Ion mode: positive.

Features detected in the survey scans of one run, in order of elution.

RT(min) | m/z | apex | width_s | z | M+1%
16.49 | 400.310 | 1.4e1 | 5 | - | -
16.49 | 693.469 | 1.2e1 | 3 | - | -
16.50 | 608.610 | 5.2e1 | 5 | - | -
16.50 | 638.650 | 3.4e1 | 4 | - | -
16.50 | 443.338 | 3.3e1 | 6 | - | -
16.50 | 570.581 | 2.0e1 | 4 | - | -
16.50 | 341.263 | 2.0e1 | 5 | - | -
16.50 | 611.610 | 1.8e1 | 4 | - | -
16.50 | 639.677 | 1.3e1 | 5 | - | -
16.50 | 545.494 | 1.3e1 | 4 | - | -
16.50 | 380.336 | 1.2e1 | 5 | - | -
16.51 | 582.589 | 4.7e1 | 4 | - | -
16.51 | 406.327 | 4.4e1 | 4 | - | -
16.51 | 524.501 | 3.8e1 | 5 | - | -
16.51 | 637.637 | 2.7e1 | 3 | - | -
16.51 | 673.629 | 1.8e1 | 5 | - | -
16.51 | 110.017 | 7.2e0 | 5 | - | -
16.52 | 522.501 | 3.0e1 | 4 | - | -
16.52 | 749.527 | 2.9e1 | 4 | - | -
16.52 | 690.684 | 2.8e1 | 6 | 1 | 46
16.52 | 561.507 | 2.4e1 | 5 | - | -
16.52 | 674.639 | 2.3e1 | 3 | - | -
16.52 | 500.504 | 1.4e1 | 3 | - | -
16.52 | 550.534 | 4.6e1 | 5 | - | -
16.52 | 630.592 | 3.8e1 | 7 | - | -
16.52 | 672.647 | 3.1e1 | 6 | - | -
16.52 | 399.320 | 2.9e1 | 6 | - | -
16.52 | 513.509 | 1.0e1 | 4 | - | -
16.53 | 616.574 | 3.4e1 | 11 | - | -
16.53 | 602.554 | 3.2e1 | 6 | - | -
16.53 | 623.637 | 2.3e1 | 5 | - | -
16.53 | 413.265 | 2.3e1 | 4 | - | -
16.53 | 102.094 | 1.2e1 | 8 | - | -
16.54 | 590.553 | 4.9e1 | 9 | - | -
16.54 | 357.266 | 4.5e1 | 10 | - | -
16.54 | 146.982 | 3.9e1 | 13 | - | -
16.54 | 562.520 | 3.7e1 | 8 | - | -
16.54 | 587.532 | 2.5e1 | 3 | - | -
16.54 | 506.464 | 1.9e1 | 7 | - | -
16.54 | 511.495 | 1.7e1 | 6 | - | -
16.54 | 615.536 | 1.5e1 | 3 | - | -
16.54 | 701.678 | 1.2e1 | 4 | - | -
16.54 | 111.519 | 1.1e1 | 6 | - | -
16.55 | 632.600 | 4.7e1 | 2 | - | -
16.55 | 512.513 | 3.3e1 | 4 | - | -
16.55 | 645.603 | 1.9e1 | 6 | - | -
16.55 | 763.516 | 1.8e1 | 10 | - | -
16.56 | 592.574 | 5.1e1 | 3 | - | -
16.56 | 568.565 | 5.0e1 | 4 | - | -
16.56 | 636.641 | 3.9e1 | 10 | - | -
16.56 | 572.521 | 1.5e1 | 4 | - | -
16.57 | 554.547 | 3.8e1 | 4 | - | -
16.57 | 664.665 | 3.0e1 | 5 | - | -
16.57 | 112.086 | 2.4e1 | 6 | - | -
16.57 | 509.467 | 1.5e1 | 5 | - | -
16.57 | 500.515 | 1.4e1 | 5 | - | -
16.57 | 406.336 | 4.2e1 | 4 | - | -
16.57 | 561.518 | 2.1e1 | 4 | - | -
16.57 | 631.584 | 2.0e1 | 5 | - | -
16.57 | 509.489 | 1.8e1 | 5 | - | -
16.57 | 521.477 | 1.6e1 | 9 | - | -
16.57 | 424.364 | 1.2e1 | 7 | - | -
16.57 | 927.220 | 1.2e1 | 4 | - | -
16.58 | 582.594 | 4.0e1 | 8 | - | -
16.58 | 536.519 | 4.0e1 | 6 | - | -
16.58 | 413.271 | 3.2e1 | 3 | - | -
16.58 | 603.536 | 2.7e1 | 6 | - | -
16.58 | 489.322 | 1.6e1 | 6 | - | -
16.58 | 170.097 | 1.5e1 | 14 | - | -
16.59 | 608.607 | 5.2e1 | 5 | - | -
16.59 | 538.523 | 3.8e1 | 3 | - | -
16.59 | 638.648 | 2.9e1 | 3 | - | -
16.59 | 385.292 | 2.5e1 | 3 | - | -
16.59 | 567.558 | 2.5e1 | 4 | - | -
16.59 | 484.367 | 1.4e1 | 4 | - | -
16.59 | 697.627 | 1.0e1 | 8 | - | -
16.60 | 660.636 | 3.2e1 | 3 | - | -
16.60 | 546.496 | 2.3e1 | 9 | - | -
16.60 | 143.965 | 2.0e1 | 8 | - | -
16.61 | 612.495 | 2.8e1 | 5 | - | -
16.61 | 399.310 | 2.7e1 | 9 | - | -
16.61 | 560.516 | 2.7e1 | 8 | - | -
16.61 | 563.517 | 2.1e1 | 3 | - | -
16.62 | 648.641 | 4.2e1 | 13 | - | -
16.62 | 630.590 | 3.4e1 | 5 | - | -
16.62 | 640.573 | 2.3e1 | 5 | - | -
16.62 | 539.531 | 2.0e1 | 5 | - | -
16.63 | 564.546 | 4.8e1 | 4 | - | -
16.63 | 406.330 | 4.3e1 | 9 | - | -
16.63 | 520.476 | 1.6e1 | 4 | - | -
16.63 | 530.476 | 1.6e1 | 3 | - | -
16.63 | 141.958 | 1.6e1 | 6 | - | -
16.63 | 357.261 | 3.6e1 | 3 | - | -
16.63 | 571.466 | 2.6e1 | 6 | - | -
16.63 | 670.618 | 2.3e1 | 6 | - | -
16.63 | 478.419 | 1.3e1 | 3 | - | -
16.63 | 764.527 | 1.2e1 | 5 | - | -
16.64 | 566.566 | 4.6e1 | 8 | - | -
16.64 | 576.545 | 4.3e1 | 21 | - | -
16.64 | 676.665 | 3.2e1 | 8 | - | -
16.64 | 602.563 | 2.6e1 | 3 | - | -
16.64 | 273.171 | 2.0e1 | 3 | - | -
16.64 | 498.499 | 1.9e1 | 7 | - | -
16.64 | 512.522 | 1.7e1 | 3 | - | -
16.64 | 512.398 | 1.2e1 | 5 | - | -
16.65 | 582.583 | 5.3e1 | 8 | - | -
16.65 | 510.495 | 2.8e1 | 4 | - | -
16.65 | 616.564 | 2.6e1 | 6 | - | -
16.65 | 485.370 | 2.1e1 | 3 | - | -
16.65 | 129.990 | 2.0e1 | 4 | - | -
16.65 | 525.524 | 1.9e1 | 5 | - | -
16.65 | 496.468 | 1.8e1 | 4 | - | -
16.65 | 625.647 | 1.8e1 | 6 | - | -
16.65 | 677.654 | 1.7e1 | 5 | - | -
16.65 | 507.451 | 1.7e1 | 5 | - | -
16.65 | 627.547 | 1.4e1 | 5 | - | -
16.66 | 552.544 | 5.3e1 | 18 | - | -
16.66 | 628.567 | 2.9e1 | 7 | - | -
16.67 | 622.619 | 4.8e1 | 5 | - | -
16.67 | 648.629 | 3.9e1 | 6 | - | -
16.67 | 598.515 | 2.2e1 | 5 | - | -
16.67 | 581.570 | 2.0e1 | 3 | - | -
16.67 | 506.469 | 1.5e1 | 4 | - | -
16.68 | 646.610 | 3.9e1 | 4 | - | -
16.68 | 485.380 | 3.3e1 | 3 | - | -
16.68 | 371.276 | 2.4e1 | 6 | - | -
16.68 | 635.616 | 2.2e1 | 5 | - | -
16.68 | 459.334 | 2.0e1 | 5 | - | -
16.68 | 751.514 | 1.7e1 | 11 | - | -
16.68 | 641.582 | 1.3e1 | 4 | - | -
16.68 | 540.548 | 3.3e1 | 8 | - | -
16.68 | 617.578 | 1.8e1 | 5 | - | -
16.68 | 555.572 | 1.7e1 | 4 | - | -
16.68 | 685.440 | 1.6e1 | 5 | - | -
16.69 | 592.586 | 4.4e1 | 4 | - | -
16.69 | 523.487 | 1.9e1 | 7 | - | -
16.69 | 643.567 | 1.1e1 | 5 | - | -
16.70 | 167.033 | 5.3e1 | 3 | - | -
16.70 | 399.295 | 3.3e1 | 5 | - | -
16.70 | 664.656 | 3.1e1 | 6 | - | -
16.70 | 692.695 | 2.3e1 | 6 | - | -
16.70 | 567.560 | 2.2e1 | 4 | - | -
16.70 | 492.430 | 1.3e1 | 5 | - | -
16.71 | 591.563 | 2.5e1 | 6 | - | -
16.71 | 520.484 | 2.4e1 | 6 | - | -
16.71 | 587.519 | 2.0e1 | 5 | - | -
16.72 | 624.638 | 3.6e1 | 7 | - | -
16.72 | 565.553 | 2.6e1 | 5 | - | -
16.73 | 636.628 | 3.6e1 | 4 | - | -
16.73 | 577.545 | 2.5e1 | 9 | - | -
16.73 | 112.085 | 2.1e1 | 6 | - | -
16.73 | 597.593 | 1.7e1 | 6 | - | -
16.74 | 602.546 | 3.0e1 | 4 | - | -
16.74 | 607.590 | 2.9e1 | 2 | - | -
16.74 | 548.503 | 2.9e1 | 3 | - | -
16.74 | 445.312 | 2.8e1 | 4 | - | -
16.74 | 695.620 | 1.3e1 | 5 | - | -
16.74 | 705.681 | 1.2e1 | 6 | - | -
16.74 | 539.530 | 2.4e1 | 4 | - | -
16.74 | 621.426 | 1.6e1 | 3 | - | -
16.74 | 700.660 | 1.5e1 | 4 | - | -
16.75 | 562.530 | 3.6e1 | 3 | - | -
16.75 | 616.570 | 3.0e1 | 8 | - | -
16.75 | 443.328 | 2.9e1 | 7 | - | -
16.75 | 586.508 | 2.7e1 | 5 | - | -
16.75 | 331.207 | 1.4e1 | 7 | - | -
16.76 | 610.614 | 3.9e1 | 7 | - | -
16.76 | 660.635 | 3.6e1 | 6 | - | -
16.76 | 512.505 | 2.2e1 | 5 | - | -
16.76 | 408.346 | 1.4e1 | 5 | - | -
16.77 | 636.635 | 4.6e1 | 7 | - | -
16.77 | 622.614 | 4.4e1 | 8 | - | -
16.77 | 626.191 | 3.8e1 | 5 | 1 | 43
16.77 | 579.549 | 3.4e1 | 3 | - | -
16.77 | 485.370 | 2.4e1 | 3 | - | -
16.77 | 665.678 | 2.3e1 | 4 | - | -
16.77 | 102.129 | 1.9e1 | 3 | - | -
16.77 | 629.574 | 1.8e1 | 4 | - | -
16.77 | 542.450 | 1.6e1 | 4 | - | -
16.78 | 634.617 | 4.9e1 | 15 | - | -
16.78 | 338.338 | 4.4e1 | 4 | - | -
16.78 | 540.548 | 3.8e1 | 10 | - | -
16.78 | 613.176 | 3.2e1 | 5 | - | -
16.78 | 638.204 | 2.4e1 | 6 | 1 | 66
16.78 | 570.592 | 2.3e1 | 6 | - | -
16.78 | 691.501 | 1.5e1 | 2 | - | -
16.78 | 170.093 | 1.3e1 | 8 | - | -
16.78 | 673.640 | 1.2e1 | 3 | - | -
16.79 | 674.639 | 3.8e1 | 5 | - | -
16.79 | 540.536 | 3.0e1 | 11 | - | -
16.79 | 560.510 | 2.5e1 | 4 | - | -
16.79 | 567.560 | 2.5e1 | 6 | - | -
16.79 | 112.089 | 2.3e1 | 16 | - | -
16.79 | 494.462 | 1.9e1 | 5 | - | -
16.79 | 638.217 | 1.7e1 | 5 | - | -
16.79 | 612.649 | 1.5e1 | 8 | - | -
16.79 | 650.641 | 4.7e1 | 8 | - | -
16.79 | 313.235 | 3.9e1 | 7 | - | -
16.79 | 524.517 | 3.8e1 | 8 | - | -
16.79 | 510.507 | 2.8e1 | 5 | - | -
16.79 | 551.531 | 2.5e1 | 9 | - | -
16.79 | 586.523 | 2.2e1 | 4 | - | -
16.79 | 705.507 | 2.0e1 | 3 | - | -
16.79 | 359.244 | 1.2e1 | 3 | - | -
16.80 | 592.565 | 5.1e1 | 8 | - | -
16.80 | 574.505 | 2.9e1 | 5 | - | -
16.80 | 548.516 | 2.9e1 | 7 | - | -
16.80 | 512.518 | 2.7e1 | 4 | - | -
16.80 | 645.585 | 2.4e1 | 8 | - | -
16.80 | 556.568 | 2.0e1 | 4 | - | -
16.80 | 366.315 | 1.4e1 | 4 | - | -
16.80 | 105.953 | 1.1e1 | 3 | - | -
16.81 | 635.632 | 2.8e1 | 3 | - | -
16.81 | 217.107 | 2.5e1 | 6 | - | -
16.82 | 564.547 | 4.9e1 | 16 | - | -
16.82 | 678.678 | 3.1e1 | 16 | - | -
16.82 | 581.590 | 2.7e1 | 4 | - | -
16.82 | 575.540 | 2.1e1 | 6 | - | -
16.82 | 547.475 | 1.9e1 | 4 | - | -
16.82 | 498.493 | 1.4e1 | 3 | - | -
16.83 | 648.629 | 4.7e1 | 7 | - | -
16.83 | 646.621 | 4.3e1 | 18 | - | -
16.83 | 672.628 | 3.4e1 | 8 | - | -
16.83 | 534.495 | 2.9e1 | 13 | - | -
16.83 | 533.371 | 2.2e1 | 4 | - | -
16.83 | 520.480 | 2.1e1 | 7 | - | -
16.83 | 518.458 | 1.6e1 | 9 | - | -
16.83 | 440.356 | 1.5e1 | 11 | - | -
16.84 | 604.562 | 5.0e1 | 6 | - | -
16.84 | 628.569 | 3.5e1 | 5 | - | -
16.84 | 149.022 | 2.9e1 | 8 | - | -
16.84 | 632.599 | 5.1e1 | 5 | - | -
16.84 | 590.564 | 4.7e1 | 6 | - | -
16.84 | 595.592 | 3.1e1 | 7 | - | -
16.84 | 565.541 | 3.1e1 | 10 | - | -
16.84 | 574.534 | 2.9e1 | 4 | - | -
16.84 | 692.689 | 2.4e1 | 6 | - | -
16.84 | 733.559 | 1.9e1 | 4 | - | -
16.85 | 357.260 | 4.7e1 | 19 | - | -
16.85 | 560.504 | 2.9e1 | 5 | - | -
16.85 | 537.511 | 2.4e1 | 7 | - | -
16.85 | 675.640 | 2.1e1 | 4 | - | -
16.86 | 618.586 | 4.4e1 | 8 | - | -
16.86 | 406.330 | 4.2e1 | 8 | - | -
16.86 | 559.467 | 2.8e1 | 3 | - | -
16.86 | 546.502 | 2.7e1 | 4 | - | -
16.86 | 508.483 | 2.6e1 | 13 | - | -
16.86 | 584.606 | 2.0e1 | 4 | - | -
16.86 | 702.693 | 1.8e1 | 4 | - | -
16.86 | 541.436 | 1.7e1 | 9 | - | -
16.86 | 708.501 | 1.5e1 | 5 | - | -
16.86 | 541.551 | 1.5e1 | 4 | - | -
16.87 | 491.417 | 2.0e1 | 6 | - | -
16.87 | 466.427 | 1.5e1 | 4 | - | -
16.88 | 596.602 | 4.8e1 | 10 | - | -
16.88 | 550.523 | 4.4e1 | 10 | - | -
16.88 | 607.600 | 3.2e1 | 9 | - | -
16.88 | 603.557 | 3.1e1 | 3 | - | -
16.88 | 535.488 | 2.8e1 | 5 | - | -
16.88 | 637.638 | 2.2e1 | 5 | - | -
16.89 | 602.563 | 4.4e1 | 10 | - | -
16.89 | 590.554 | 3.9e1 | 5 | - | -
16.89 | 569.582 | 2.8e1 | 5 | - | -
16.89 | 510.486 | 2.7e1 | 5 | - | -
16.89 | 265.964 | 1.9e1 | 6 | - | -
16.90 | 536.510 | 3.8e1 | 10 | - | -
16.90 | 573.506 | 2.1e1 | 4 | - | -
16.90 | 659.625 | 1.7e1 | 8 | - | -
16.90 | 538.529 | 4.9e1 | 15 | - | -
16.90 | 644.604 | 3.3e1 | 3 | - | -
16.90 | 487.360 | 2.6e1 | 4 | - | -
16.90 | 686.648 | 2.3e1 | 9 | 1 | 68
16.90 | 523.498 | 1.9e1 | 3 | - | -
16.90 | 506.479 | 1.5e1 | 5 | - | -
16.90 | 229.136 | 1.0e1 | 6 | - | -
16.91 | 568.579 | 5.0e1 | 6 | - | -
16.91 | 618.602 | 4.5e1 | 4 | - | -
16.91 | 385.293 | 3.2e1 | 4 | - | -
16.91 | 665.680 | 2.3e1 | 5 | - | -
16.91 | 341.263 | 2.3e1 | 6 | - | -
16.91 | 583.582 | 2.2e1 | 4 | - | -
16.91 | 706.515 | 1.6e1 | 7 | - | -
16.91 | 712.665 | 1.2e1 | 4 | - | -
16.92 | 648.640 | 4.2e1 | 4 | - | -
16.92 | 371.281 | 3.3e1 | 6 | - | -
16.92 | 763.522 | 2.6e1 | 5 | - | -
16.93 | 620.600 | 5.2e1 | 4 | - | -
16.93 | 662.652 | 4.2e1 | 13 | - | -
16.93 | 638.647 | 3.3e1 | 3 | 1 | 55
16.93 | 647.624 | 1.7e1 | 3 | - | -
16.93 | 747.552 | 1.6e1 | 3 | - | -
16.93 | 359.236 | 1.5e1 | 8 | - | -
16.93 | 454.372 | 9.1e0 | 5 | - | -
16.94 | 632.603 | 3.3e1 | 4 | - | -
16.94 | 674.636 | 2.7e1 | 3 | - | -
16.94 | 480.437 | 1.5e1 | 8 | - | -
16.94 | 495.463 | 1.2e1 | 5 | - | -
16.95 | 557.096 | 4.4e1 | 5 | - | -
16.95 | 658.619 | 3.2e1 | 5 | - | -
16.95 | 707.507 | 2.3e1 | 5 | - | -
16.95 | 519.136 | 1.8e1 | 3 | - | -
16.95 | 182.190 | 5.4e1 | 42 | - | -
16.95 | 542.113 | 4.8e1 | 4 | - | -
16.95 | 624.637 | 4.7e1 | 7 | - | -
16.95 | 650.643 | 4.2e1 | 3 | - | -
16.95 | 543.120 | 4.0e1 | 6 | - | -
16.95 | 557.089 | 3.9e1 | 5 | - | -
16.95 | 552.185 | 3.5e1 | 4 | - | -
16.95 | 217.107 | 2.4e1 | 4 | - | -
16.95 | 642.569 | 2.2e1 | 7 | - | -
16.95 | 124.090 | 1.7e1 | 6 | - | -
16.96 | 576.544 | 3.7e1 | 3 | - | -
16.96 | 129.991 | 2.3e1 | 6 | - | -
16.96 | 670.599 | 2.2e1 | 3 | - | -
16.96 | 664.458 | 2.2e1 | 8 | - | -
16.96 | 366.317 | 1.5e1 | 6 | - | -
16.97 | 574.530 | 3.4e1 | 4 | - | -
16.97 | 660.628 | 3.3e1 | 5 | 1 | 64
16.97 | 549.496 | 2.8e1 | 5 | - | -
16.97 | 605.579 | 2.5e1 | 6 | - | -
16.97 | 497.479 | 1.2e1 | 3 | - | -
16.98 | 414.272 | 3.1e1 | 3 | - | -
16.98 | 520.466 | 2.1e1 | 4 | - | -
16.98 | 698.652 | 1.9e1 | 5 | - | -
16.99 | 494.458 | 2.0e1 | 5 | - | -
16.99 | 265.962 | 1.9e1 | 7 | - | -
17.00 | 630.582 | 3.7e1 | 5 | - | -
17.00 | 535.494 | 3.0e1 | 6 | - | -
17.01 | 550.529 | 4.6e1 | 7 | - | -
17.01 | 399.313 | 2.6e1 | 4 | - | -
17.01 | 619.587 | 2.6e1 | 4 | - | -
17.01 | 546.495 | 2.5e1 | 4 | - | -
17.01 | 485.366 | 2.1e1 | 6 | - | -
17.01 | 691.517 | 2.0e1 | 4 | - | -
17.01 | 579.560 | 3.5e1 | 9 | - | -
17.01 | 635.624 | 3.4e1 | 4 | - | -
17.01 | 616.581 | 3.4e1 | 5 | - | -
17.01 | 536.520 | 3.4e1 | 5 | - | -
17.01 | 609.614 | 2.8e1 | 7 | - | -
17.02 | 582.582 | 5.4e1 | 7 | - | -
17.02 | 621.619 | 3.0e1 | 6 | - | -
17.02 | 733.553 | 1.9e1 | 6 | - | -
17.03 | 576.541 | 4.8e1 | 6 | 1 | 60
17.03 | 593.579 | 3.4e1 | 6 | - | -
17.03 | 656.608 | 3.2e1 | 4 | - | -
17.03 | 633.610 | 2.6e1 | 4 | - | -
17.03 | 510.502 | 2.4e1 | 4 | - | -
17.03 | 575.403 | 2.2e1 | 5 | - | -
17.03 | 691.686 | 1.5e1 | 4 | - | -
17.04 | 613.486 | 4.2e1 | 4 | - | -
17.04 | 284.179 | 3.3e1 | 3 | - | -
17.04 | 103.957 | 2.7e1 | 2 | - | -
17.05 | 391.281 | 3.6e1 | 10 | - | -
17.05 | 193.161 | 3.4e1 | 3 | - | -
17.05 | 651.656 | 2.7e1 | 4 | - | -
17.05 | 514.519 | 1.1e1 | 5 | - | -
17.06 | 303.304 | 5.3e1 | 3 | - | -
17.06 | 678.683 | 5.2e1 | 7 | - | -
17.06 | 680.688 | 2.2e1 | 5 | - | -
17.06 | 473.355 | 2.1e1 | 10 | - | -
17.06 | 391.289 | 4.1e1 | 6 | - | -
17.06 | 526.517 | 3.3e1 | 4 | - | -
17.06 | 534.485 | 3.1e1 | 6 | - | -
17.06 | 541.429 | 2.0e1 | 4 | - | -
17.06 | 643.598 | 1.3e1 | 4 | - | -
17.07 | 956.595 | 2.6e1 | 4 | - | -
17.07 | 543.444 | 2.1e1 | 6 | - | -
17.08 | 933.517 | 4.6e1 | 6 | - | -
17.08 | 674.649 | 4.1e1 | 8 | - | -
17.08 | 581.584 | 3.5e1 | 5 | - | -
17.08 | 750.521 | 2.5e1 | 4 | - | -
17.08 | 690.684 | 2.3e1 | 3 | - | -
17.08 | 556.451 | 2.3e1 | 8 | - | -
17.08 | 598.510 | 1.9e1 | 5 | - | -
17.09 | 536.511 | 5.1e1 | 12 | - | -
17.09 | 554.559 | 4.4e1 | 29 | - | -
17.09 | 638.643 | 4.4e1 | 6 | - | -
17.09 | 893.497 | 4.4e1 | 6 | - | -
17.09 | 595.592 | 3.4e1 | 6 | - | -
17.09 | 559.490 | 2.8e1 | 4 | - | -
17.09 | 523.488 | 2.7e1 | 3 | - | -
17.09 | 702.688 | 2.1e1 | 9 | - | -
17.10 | 568.578 | 5.1e1 | 6 | - | -
17.10 | 413.266 | 4.7e1 | 4 | - | -
17.10 | 607.594 | 4.5e1 | 5 | - | -
17.10 | 664.647 | 4.3e1 | 4 | - | -
17.10 | 537.500 | 3.8e1 | 3 | - | -
17.10 | 893.474 | 3.8e1 | 4 | - | -
17.10 | 570.592 | 2.4e1 | 8 | - | -
17.10 | 498.498 | 2.3e1 | 6 | - | -
17.11 | 637.632 | 3.8e1 | 9 | - | -
17.11 | 217.110 | 3.5e1 | 4 | - | -
17.11 | 547.479 | 3.4e1 | 5 | - | -
17.11 | 567.557 | 3.4e1 | 11 | - | -
17.11 | 415.302 | 2.5e1 | 5 | - | -
17.11 | 584.603 | 2.1e1 | 7 | - | -
17.11 | 575.393 | 1.9e1 | 5 | - | -
17.11 | 512.406 | 1.7e1 | 4 | - | -
17.12 | 182.192 | 5.3e1 | 5 | - | -
17.12 | 602.557 | 5.1e1 | 9 | - | -
